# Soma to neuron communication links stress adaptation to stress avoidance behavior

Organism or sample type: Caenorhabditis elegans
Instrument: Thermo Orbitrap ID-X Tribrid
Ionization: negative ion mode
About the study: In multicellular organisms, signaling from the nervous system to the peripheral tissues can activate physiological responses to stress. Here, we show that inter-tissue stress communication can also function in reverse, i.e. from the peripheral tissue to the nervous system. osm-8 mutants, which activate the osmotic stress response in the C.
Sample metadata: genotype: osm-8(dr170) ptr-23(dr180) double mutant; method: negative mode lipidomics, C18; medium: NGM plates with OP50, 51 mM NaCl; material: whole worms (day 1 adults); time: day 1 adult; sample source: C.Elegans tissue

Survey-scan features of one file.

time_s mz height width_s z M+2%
246 305.1241 5.8e4 43 - -
246 426.2316 5.3e4 11 - -
246 625.5045 5.1e4 30 - -
246 642.3776 5.0e4 9 - -
246 459.2959 4.5e4 14 - -
248 313.2747 1.7e5 9 - -
248 758.4603 1.5e5 14 - -
248 559.3504 1.0e5 8 - -
248 457.2956 8.1e4 11 - -
248 578.3459 6.9e4 6 - -
248 581.4785 5.8e4 30 - -
248 870.5124 4.8e4 9 - -
248 359.2435 4.2e4 21 - -
250 425.3633 1.4e5 43 - -
250 535.4365 6.9e4 29 - -
250 734.4605 6.7e4 17 - -
250 507.2443 5.4e4 20 - -
250 360.1741 5.0e4 14 - -
250 371.1342 4.4e4 12 - -
251 569.1368 2.2e5 14 1 28
251 904.5552 8.7e4 24 - -
251 902.5389 8.5e4 47 - -
251 808.4761 8.3e4 15 - -
251 900.5380 8.2e4 6 - -
251 531.1210 5.3e4 15 - -
251 559.2757 4.4e4 20 - -
251 358.1950 4.3e4 29 - -
253 279.2429 1.3e5 6 - -
253 323.2204 8.2e4 11 - -
253 587.1477 7.6e4 9 - -
253 545.3694 7.4e4 14 - -
253 827.4902 6.8e4 37 - -
253 427.2334 6.2e4 46 - -
253 353.1965 5.1e4 15 - -
253 441.3581 4.4e4 14 - -
254 929.5578 1.6e5 30 1 -
254 481.4259 1.1e5 55 - -
254 334.1588 7.1e4 27 - -
254 339.1810 5.9e4 23 - -
254 510.4242 5.6e4 61 - -
